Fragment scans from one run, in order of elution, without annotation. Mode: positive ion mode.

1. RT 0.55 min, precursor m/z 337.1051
131.0879 111
143.0042 70
156.0108 192
190.9579 84
213.0147 87
219.0817 73
231.1286 119
241.0134 73
242.9154 84
246.9323 102
251.0673 90
278.0726 87
318.1208 84
337.1040 999

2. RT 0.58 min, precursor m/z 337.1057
129.1035 50
186.0779 40
189.0088 63
205.0955 28
242.0051 38
242.0368 31
245.2245 30
258.9894 28
262.9757 30
264.9150 65
277.1967 48
294.9251 136
310.1420 35
337.1061 999

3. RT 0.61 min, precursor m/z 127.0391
84.0788 57
84.9297 62
84.9609 261
85.0389 94
102.9695 53
108.0469 55
109.0265 133
116.9738 64
121.9864 55
124.0340 75
127.0395 999

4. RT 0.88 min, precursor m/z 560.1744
83.0885 99
122.0948 326
202.0515 999
203.0581 105
210.0653 82
220.0679 255
225.0306 82
301.1508 84
342.2133 92
373.0580 84
381.1174 222
382.1170 235
398.0887 92
434.5008 97

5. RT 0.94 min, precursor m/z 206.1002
76.0265 36
118.0641 180
132.0809 71
142.0647 46
143.0713 49
144.0833 130
146.0600 264
147.0642 84
159.0925 107
170.0614 39
188.0706 999
189.0733 106
206.1021 44

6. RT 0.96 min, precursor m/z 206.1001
118.0678 47
143.0698 76
144.0803 112
146.0603 397
147.0614 33
159.0900 81
160.0929 38
170.0575 37
188.0707 999
189.0722 94
206.1030 30

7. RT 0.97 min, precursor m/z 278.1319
84.0443 208
96.0858 148
104.0528 213
123.0688 143
130.0516 304
150.0589 673
168.0649 313
191.0845 213
219.0841 265
233.1033 417
247.0826 148
261.0951 730
262.1014 530
278.1331 999

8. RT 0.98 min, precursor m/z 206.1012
115.0523 30
117.0719 56
118.0640 181
143.0719 69
144.0473 51
144.0818 86
146.0605 325
147.0671 32
159.0897 104
160.0938 45
170.0584 47
171.0618 36
188.0715 999
189.0741 181

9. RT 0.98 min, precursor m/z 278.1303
104.0511 296
123.0639 185
129.0995 152
133.0298 247
150.0565 999
168.9236 123
187.1011 160
219.0886 230
220.0913 132
232.0900 160
236.9472 132
261.0969 296
262.1025 539
278.1302 423

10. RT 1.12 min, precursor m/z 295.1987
107.0478 55
117.0383 41
136.0611 275
149.0611 79
182.9972 64
189.0554 41
206.1191 478
207.1197 71
208.1140 42
219.0298 41
250.1110 38
272.1110 48
280.2387 60
295.2023 999

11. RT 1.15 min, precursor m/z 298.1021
136.0624 999
137.0670 189
140.9826 90
145.0287 108
152.9865 84
165.0333 84
190.9396 87
191.1005 75
194.9858 84
198.0323 105
207.1202 138
255.9654 96
296.2145 93
298.1030 192

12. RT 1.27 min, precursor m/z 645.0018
239.0813 649
270.8286 799
281.9610 724
365.0049 649
409.0624 774
420.9982 749
457.0019 599
489.2064 999
519.0067 649
538.4041 649
541.1792 749
545.2911 624
554.8057 749
585.4816 574

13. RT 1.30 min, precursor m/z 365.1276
118.9185 618
121.1046 975
127.0392 999
162.0762 595
209.0438 713
217.0590 595
235.0866 595
272.9411 856
306.0473 666
329.6829 618
340.2271 618
350.1915 618
357.1147 690
363.2163 595

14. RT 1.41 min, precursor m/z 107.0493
95.0512 229
107.0495 999

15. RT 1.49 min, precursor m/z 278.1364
150.0585 146
203.0262 257
216.0662 239
216.1001 270
218.2027 146
227.0223 217
233.1028 402
237.0067 164
245.0375 243
254.9256 150
255.0202 473
260.0512 141
261.0974 637
262.1057 999

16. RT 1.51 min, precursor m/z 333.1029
107.0482 121
119.0597 124
149.0599 425
164.9378 83
183.9763 71
185.1045 104
188.1761 223
198.0181 99
201.0789 89
206.1173 999
208.9896 71
230.0092 66
302.1087 94
331.2109 78

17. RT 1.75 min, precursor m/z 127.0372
84.0450 75
84.9607 355
86.9582 89
94.0711 67
98.9328 92
102.9702 83
118.9692 57
121.0176 102
127.0393 999

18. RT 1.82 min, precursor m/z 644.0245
143.1113 864
164.0820 702
230.8589 648
308.9321 999
406.0674 810
437.7778 837
507.9581 756
512.9158 648
522.1678 729
531.5419 864
574.6714 756
596.9304 891
597.4171 621
612.0126 648

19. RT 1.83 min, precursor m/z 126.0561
81.0328 85
84.0426 104
84.9596 999
85.9610 51
102.9693 224
108.0432 43
126.0559 53

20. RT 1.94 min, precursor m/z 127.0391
84.9593 391
85.0396 81
85.9594 39
102.9700 62
108.0422 51
110.0303 51
120.9568 53
120.9804 42
127.0399 999

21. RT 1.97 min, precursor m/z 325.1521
75.0535 45
98.0141 48
136.0503 49
174.0585 64
180.2080 49
181.0874 299
254.9693 52
260.1453 51
270.0685 45
287.0535 52
288.0471 49
295.0620 52
323.2635 46
325.1541 999

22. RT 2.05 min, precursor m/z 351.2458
103.1022 54
107.0529 52
115.0421 64
206.1192 999
207.1233 119
283.0459 72
294.2181 56
295.0237 56
300.9131 54
312.2147 82
326.0950 62
339.0084 74
349.1829 62
351.2452 241

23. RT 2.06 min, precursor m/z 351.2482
99.1155 83
107.0521 162
128.1058 197
202.1985 180
206.1215 999
207.1224 91
222.0318 91
268.9886 94
276.9839 85
294.9951 83
302.9365 85
313.0796 94
349.1805 189
351.2466 421

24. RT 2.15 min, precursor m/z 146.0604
84.9566 47
99.0473 100
101.9855 71
104.0081 76
121.0266 94
122.0218 132
128.0523 306
128.9499 56
129.0561 76
146.0618 999

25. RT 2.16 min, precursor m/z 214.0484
84.9588 62
153.0324 85
162.0135 62
167.9506 75
176.0340 78
177.0904 55
178.0342 124
197.0550 91
207.0124 65
214.0482 999

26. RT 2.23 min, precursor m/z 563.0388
144.0640 47
156.0124 72
240.1096 42
250.0092 41
253.9948 43
271.0340 71
291.1408 111
292.9588 50
293.0152 999
294.0170 61
295.0197 105
345.0027 104
383.4218 39
410.1200 42

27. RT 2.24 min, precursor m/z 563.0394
156.0121 169
217.1058 55
230.0685 56
242.0364 53
290.0155 65
291.1537 98
293.0133 999
294.0154 139
294.9997 136
334.0470 78
344.9977 51
371.9673 58
450.8837 56
507.0377 55

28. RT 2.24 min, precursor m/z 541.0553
156.0123 380
226.0484 47
271.0331 999
272.0373 127
273.0257 111
341.1848 42
345.0020 88
345.1331 72
368.0168 42
386.0213 50
386.2499 44
409.1327 72
460.0189 42
480.9202 60

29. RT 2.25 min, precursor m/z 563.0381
104.0556 72
191.1080 87
293.0141 999
294.0237 240
295.0150 113
311.0320 129
335.9972 74
368.1282 68
431.2221 68
438.4351 74
488.4723 79
497.4633 61
501.3706 61
512.8659 107

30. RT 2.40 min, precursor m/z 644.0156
149.0626 141
186.0856 160
287.1873 94
363.0910 104
366.9397 101
417.3473 94
476.5299 104
488.4742 97
498.5021 97
500.1027 113
520.9814 97
528.0534 97
571.8381 101
644.0093 999

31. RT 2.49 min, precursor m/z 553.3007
199.0686 133
215.1425 103
337.1113 133
338.1259 154
365.3288 110
390.9727 113
394.7879 113
407.0280 106
452.9229 103
488.3474 106
498.2834 99
524.1660 113
536.2445 154
553.3048 999

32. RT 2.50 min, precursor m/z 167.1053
84.9598 999
102.9700 131
109.0617 45
120.9826 61
121.0637 38
124.0782 44
125.9890 87
143.0664 45
143.9983 412
148.0574 45
151.0098 40
151.1103 38
162.0045 180
167.1041 676

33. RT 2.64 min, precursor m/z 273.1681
128.1039 97
132.0686 87
133.0669 75
157.1357 81
173.9378 75
196.0875 72
198.2428 72
208.9515 72
229.0905 109
232.0654 144
240.0601 81
257.1270 147
260.1463 75
273.1712 999

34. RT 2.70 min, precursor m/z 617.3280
227.9298 344
243.9400 425
244.9277 285
245.9383 429
247.9334 293
265.9417 315
267.9403 310
268.9259 259
287.9497 429
289.9432 391
393.9713 302
540.0116 850
558.0090 468
617.3286 999

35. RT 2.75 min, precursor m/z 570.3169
119.0872 138
195.0700 142
261.0127 160
274.9201 151
277.0243 147
394.8321 147
410.4450 155
428.4879 151
463.8942 195
472.5759 178
474.9761 160
496.9233 151
499.4647 160
570.3115 999

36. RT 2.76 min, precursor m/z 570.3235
239.1098 208
250.8707 188
299.0302 214
337.1482 182
339.1049 208
346.2238 188
351.2792 227
402.6597 247
405.2694 298
461.3130 208
468.5593 221
491.4034 188
553.7275 208
570.3218 999

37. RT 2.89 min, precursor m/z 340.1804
93.0711 105
137.9834 77
163.0768 114
166.0796 79
182.0744 79
187.0090 114
200.0268 116
218.9698 85
253.1587 94
259.0695 91
320.2061 131
338.1053 621
338.2059 114
340.1796 999

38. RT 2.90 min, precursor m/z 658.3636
135.0788 706
146.0631 779
149.0113 901
213.1323 999
236.8910 901
322.1700 731
352.0383 925
360.2134 779
436.2301 706
450.0733 804
454.0082 828
505.0056 706
539.5405 706
577.7176 779

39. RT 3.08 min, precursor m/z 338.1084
110.0597 164
124.0739 268
125.0783 164
164.0697 469
182.0806 810
217.9438 171
264.0888 207
285.1241 298
314.9089 171
316.9683 195
317.0916 164
333.9214 171
335.1174 213
338.1116 999

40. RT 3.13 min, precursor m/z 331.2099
120.0646 26
133.0913 28
139.0730 38
149.0610 193
174.9050 31
179.0601 27
231.0546 26
254.2011 26
257.0368 30
290.8909 34
329.0942 48
329.1953 148
329.6663 48
331.2101 999

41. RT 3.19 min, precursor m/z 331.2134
149.0596 137
150.0219 23
161.0242 23
194.0752 24
209.0053 23
210.1140 24
224.9864 24
280.0692 24
280.1519 22
287.1214 24
301.1150 47
329.1194 29
329.1938 57
331.2093 999

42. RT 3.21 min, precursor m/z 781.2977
120.0804 140
189.1014 90
283.1596 103
302.1231 85
359.1900 103
368.4384 83
377.1093 100
450.1971 90
589.2153 88
650.2322 85
662.2849 105
763.2902 150
764.2787 135
781.2974 999

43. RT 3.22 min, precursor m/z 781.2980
120.0822 129
177.1105 123
180.0784 95
266.0682 135
329.0941 399
342.9083 95
397.1359 132
499.1440 129
527.0641 95
666.3051 98
709.3030 98
763.2888 138
764.2778 138
781.2996 999

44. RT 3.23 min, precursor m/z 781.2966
120.0823 151
223.1412 62
227.0437 76
255.0583 59
297.0921 60
418.1481 71
559.7874 60
634.2401 60
671.8152 62
674.9002 59
694.2578 91
763.2768 181
764.2814 85
781.2949 999

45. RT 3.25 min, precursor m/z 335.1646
149.0786 205
179.1800 191
182.0980 213
186.0950 191
239.0014 198
240.0850 205
257.1274 999
260.0768 234
285.1189 269
289.9975 184
301.1221 354
303.1345 992
315.2738 213
323.1518 290

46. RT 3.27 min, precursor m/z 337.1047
79.8873 33
109.1113 37
127.0400 31
148.0689 29
229.0981 34
229.1368 33
257.1156 49
258.1359 65
285.1260 45
303.1344 103
304.1335 38
313.9564 36
335.1698 43
337.1064 999

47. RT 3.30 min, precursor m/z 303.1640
120.0801 34
124.0755 213
138.0928 85
141.0755 66
155.0180 34
180.1018 999
181.1091 136
203.1403 34
212.0927 45
235.0598 46
273.0897 50
277.7044 38
285.1237 61
296.1364 34

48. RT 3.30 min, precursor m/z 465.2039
206.0264 79
211.1306 139
212.1291 82
219.0143 79
285.1567 101
300.9333 87
301.1150 79
343.1685 98
344.1685 257
344.9058 82
345.1782 158
417.1443 104
442.4565 93
465.1990 999

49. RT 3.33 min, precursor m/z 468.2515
180.1017 108
238.1061 110
271.1391 112
285.1621 158
295.2360 98
343.1656 179
344.1736 636
345.1778 153
376.7249 105
427.1943 108
465.1939 96
466.1933 103
466.2201 108
468.2504 999

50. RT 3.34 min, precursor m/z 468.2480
140.0697 90
166.0851 157
271.1443 92
272.1505 117
285.1589 354
329.1483 112
331.1573 107
343.1675 92
344.1749 702
345.1669 177
351.0808 117
383.8934 102
466.2260 152
468.2478 999

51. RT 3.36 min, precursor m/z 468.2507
170.9661 96
211.1245 98
225.1392 151
249.1104 84
268.8528 91
269.1266 113
272.1427 96
284.1552 163
285.1598 232
343.1650 115
344.1732 999
345.1758 144
371.2364 91
468.2482 544

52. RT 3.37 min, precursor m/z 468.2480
153.0309 138
180.1091 229
211.1241 320
225.1439 121
270.1381 138
272.0862 121
284.1504 131
285.1546 266
296.0009 114
344.1320 182
344.1731 559
345.1718 239
352.1665 141
468.2476 999

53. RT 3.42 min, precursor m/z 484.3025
110.0695 93
138.0964 107
182.0820 123
278.9213 143
297.1947 103
312.8618 100
338.9135 117
381.0283 127
404.1784 110
443.0269 113
443.5388 103
475.9912 97
482.2877 156
484.3081 999

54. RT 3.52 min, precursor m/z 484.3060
188.0771 60
206.1258 60
247.0557 60
284.7772 96
357.1026 57
360.0218 59
378.3558 96
400.1223 60
411.2359 66
436.0222 59
440.5026 59
467.7196 72
482.1492 74
484.3074 999

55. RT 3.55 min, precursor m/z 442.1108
89.0599 163
93.0746 160
139.0808 132
141.1405 111
169.0591 135
170.0524 423
178.0592 114
188.1067 229
205.1033 125
286.0965 999
286.9054 118
287.1009 149
351.1695 142
442.1114 208

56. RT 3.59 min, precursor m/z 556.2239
120.0817 116
122.0594 39
124.0757 143
180.1028 999
181.1070 93
207.0813 51
256.0732 64
301.1550 305
302.1591 118
303.1715 922
304.1673 74
421.9714 40
430.1275 56
447.2150 41

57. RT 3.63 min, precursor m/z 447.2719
147.1210 88
176.1460 91
200.1301 80
204.9468 80
221.1261 120
279.0543 80
287.1443 120
307.1328 91
331.2437 80
391.0509 91
435.1328 88
436.1418 85
445.2845 100
447.2746 999

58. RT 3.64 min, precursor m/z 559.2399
124.0779 76
138.0916 42
180.1019 768
181.1029 51
301.1548 110
302.1623 49
303.1705 999
304.1744 199

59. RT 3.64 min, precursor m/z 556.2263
124.0786 88
180.1028 838
181.1068 78
301.1527 201
302.1596 52
303.1702 999
304.1737 116

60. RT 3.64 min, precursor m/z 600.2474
121.0869 80
124.0751 80
138.0905 93
153.1330 50
180.1007 521
255.1528 63
289.9661 52
299.1340 110
301.1569 168
303.1709 999
304.1746 189
432.2460 53
514.5122 60
531.5262 57

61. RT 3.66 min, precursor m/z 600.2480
124.0740 92
125.0792 55
180.1032 833
181.1047 42
198.0230 34
301.1543 230
302.1563 109
303.1110 40
303.1711 999
304.1744 239
305.1774 48
365.2145 36
385.1369 34
593.3220 42

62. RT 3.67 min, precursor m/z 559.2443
121.0882 65
124.0754 113
156.0123 97
180.1028 999
181.1077 282
256.0806 65
294.1583 58
301.1601 83
303.0004 57
303.1697 871
304.1714 176
324.1280 53
325.1951 54
391.7409 51

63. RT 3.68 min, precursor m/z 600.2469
124.0686 61
180.0745 63
180.1038 999
181.1085 147
301.1602 262
303.1715 809
303.2206 65
304.1726 175
341.3082 68
420.2234 66
462.1033 65
532.1753 65
573.9338 74
597.3417 79

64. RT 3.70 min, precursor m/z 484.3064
99.9890 68
120.0801 70
141.0766 60
183.1162 56
199.1261 56
228.9124 60
233.1387 78
250.1535 76
367.0195 58
396.0294 74
403.2091 70
424.1801 56
482.3042 74
484.3087 999

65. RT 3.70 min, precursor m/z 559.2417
120.0812 34
124.0770 149
125.0791 64
156.0113 47
180.1032 999
181.1023 117
303.1212 40
303.1708 769
304.1737 214

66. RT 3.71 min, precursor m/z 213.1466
83.0210 91
105.0343 76
131.0004 69
132.0574 117
144.0021 107
160.9644 98
164.0357 79
172.9655 63
187.0757 76
189.0164 72
190.9062 60
213.1472 999

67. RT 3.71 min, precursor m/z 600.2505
92.0944 51
124.0733 93
180.1025 926
181.1076 144
196.0778 44
208.0885 44
219.0751 46
221.1003 45
226.1124 42
255.1498 50
299.0904 55
303.1737 999
304.1720 181
359.0743 45

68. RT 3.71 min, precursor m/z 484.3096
168.1015 127
219.0669 116
234.1540 110
253.9674 113
260.1088 113
320.6818 110
331.0535 106
337.1058 130
350.0433 110
366.1240 133
439.2819 116
471.1852 106
482.2341 178
484.3049 999

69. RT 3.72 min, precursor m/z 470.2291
175.9360 131
267.0887 114
282.0983 108
321.1328 101
344.1737 104
345.0706 131
345.1458 999
346.1524 235
347.1511 114
368.9171 118
373.0565 108
416.0485 137
438.0287 127
470.2315 121

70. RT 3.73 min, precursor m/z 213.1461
105.0349 86
116.9946 114
125.9833 89
143.9955 142
146.9878 68
160.9890 52
162.0072 136
206.9706 117
211.1847 65
213.1453 999

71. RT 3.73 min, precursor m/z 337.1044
110.0588 33
124.0734 27
125.0808 38
152.0355 28
194.9509 26
230.0403 27
296.0788 27
302.1605 27
315.1531 32
324.1414 108
325.6913 29
329.1280 28
335.1273 29
337.1052 999

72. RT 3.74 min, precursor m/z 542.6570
89.0576 336
144.0764 307
156.0783 999
179.1119 219
210.1160 195
271.1427 244
298.1703 278
403.1568 200
404.2138 205
419.2252 458
492.3223 244
510.3330 551
528.3382 307
539.3884 244

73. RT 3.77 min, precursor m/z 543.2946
155.0844 248
156.0764 437
217.0753 227
271.1486 275
298.1662 259
398.2058 232
404.1811 292
419.2180 832
478.5796 281
492.3273 616
510.3334 221
528.3454 254
541.2530 254
543.2931 999

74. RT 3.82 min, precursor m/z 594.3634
164.0712 33
343.1654 999
344.1697 244
345.1684 42
466.2343 37
467.2434 58
591.3181 517
592.3215 202

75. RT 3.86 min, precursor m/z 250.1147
81.0709 79
104.1099 101
123.0907 82
149.0960 77
167.0248 74
182.0492 522
183.0586 92
189.1025 94
212.0399 96
217.1216 87
218.9477 77
226.9587 84
239.1012 74
250.1115 999

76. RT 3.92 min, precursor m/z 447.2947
149.0659 22
172.0423 18
257.1874 27
309.2589 18
345.7207 17
355.2621 106
356.2772 20
373.2772 25
411.2216 44
419.2695 41
428.2710 92
428.7682 49
445.2670 22
447.2942 999

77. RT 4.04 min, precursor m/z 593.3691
89.0604 46
164.0737 50
166.0926 34
210.1168 44
225.1451 34
283.1473 43
343.1670 999
344.1703 315
345.1755 50
466.2335 73
467.2418 46
468.2480 32
590.3058 43
591.3182 774

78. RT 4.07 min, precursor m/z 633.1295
80.0557 404
87.0458 235
89.0596 698
124.0807 337
133.0853 986
155.0999 337
168.1070 318
177.1130 999
188.1026 268
190.1208 195
199.1274 288
221.1445 199
279.8239 189
631.3492 205

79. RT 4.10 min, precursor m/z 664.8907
80.0523 184
89.0589 955
102.0683 152
117.0900 307
133.0854 999
177.1147 590
199.1262 464
221.1410 555
243.1542 292
265.1640 202
277.8165 143
622.0170 280
630.6108 199
663.3376 175

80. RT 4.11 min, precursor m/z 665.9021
80.0538 219
89.0605 683
102.0697 158
124.0789 198
133.0856 999
146.0955 158
155.1000 158
168.1086 224
177.1129 830
199.1326 229
221.1405 269
243.1484 243
263.1459 190
659.1323 148

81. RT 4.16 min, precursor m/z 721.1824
80.0539 273
87.0460 216
89.0597 379
90.0664 167
102.0679 232
117.0903 300
131.0727 212
133.0867 983
144.0777 180
168.1082 273
175.0942 156
177.1142 999
221.1387 273
265.1618 291

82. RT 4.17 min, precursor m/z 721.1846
80.0525 199
89.0596 799
117.0895 124
124.0800 206
131.0692 190
133.0866 999
146.0950 305
168.1080 131
177.1129 680
190.1179 156
221.1399 202
243.1505 234
265.1683 128
343.1655 147

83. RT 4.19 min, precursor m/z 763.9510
87.0457 167
89.0585 539
102.0671 315
124.0832 186
133.0853 999
166.0936 172
168.1069 380
177.1117 843
199.1284 249
210.1162 222
232.1310 255
243.1550 183
320.1891 178
439.2543 194

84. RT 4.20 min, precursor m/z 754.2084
89.0606 523
113.0622 118
117.0898 150
133.0863 999
134.0922 119
144.0769 152
146.0949 220
155.1004 269
168.1067 114
177.1140 529
199.1262 155
221.1411 390
243.1529 116
265.1560 182

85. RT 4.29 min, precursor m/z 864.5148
80.0537 340
89.0593 999
102.0681 235
113.0596 193
117.0908 260
124.0807 444
131.0694 340
133.0848 988
177.1120 588
199.1223 281
212.1316 237
221.1382 270
243.1564 218
309.1824 224

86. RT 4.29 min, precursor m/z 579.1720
80.0537 304
87.0433 220
89.0582 867
102.0667 382
124.0789 466
133.0847 999
146.0927 372
155.0986 305
166.0871 149
168.1060 193
177.1108 791
188.1027 120
199.1243 186
221.1362 237

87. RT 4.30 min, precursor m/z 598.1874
80.0533 186
87.0421 179
89.0580 763
102.0662 349
124.0787 453
133.0838 999
146.0917 366
155.0970 257
166.0871 137
168.1045 193
177.1094 684
188.1006 116
199.1227 198
221.1345 261

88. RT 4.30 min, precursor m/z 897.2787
80.0527 262
87.0425 322
89.0587 876
124.0793 199
133.0821 999
175.0935 183
177.1108 871
199.1175 218
221.1348 478
243.1455 344
265.1563 218
287.1684 207
309.1862 273
895.7528 303

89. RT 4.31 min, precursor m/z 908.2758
80.0545 132
87.0440 121
89.0581 849
102.0670 209
131.0694 105
133.0845 999
155.1008 109
161.1139 109
177.1117 376
199.1214 109
221.1326 349
243.1505 105
265.1571 117
906.7402 146

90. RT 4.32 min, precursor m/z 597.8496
80.0532 330
87.0421 156
89.0581 999
102.0657 451
124.0782 439
133.0836 884
146.0920 295
155.0963 298
166.0867 154
168.1052 138
177.1088 756
199.1221 250
221.1342 195
243.1466 143

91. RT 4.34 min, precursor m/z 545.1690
80.0524 354
87.0421 186
89.0572 999
102.0656 493
124.0778 625
133.0830 931
144.0736 126
146.0903 377
155.0961 250
168.1037 146
177.1087 602
188.0991 126
199.1214 219
221.1324 282

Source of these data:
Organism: Homo sapiens
Mass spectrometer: impact
Clinical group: healthy
Material: feces
Method: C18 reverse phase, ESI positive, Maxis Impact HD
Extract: ethanol-water (9:1)
Time: day 12
Dataset: Malawi Legume Study
Repository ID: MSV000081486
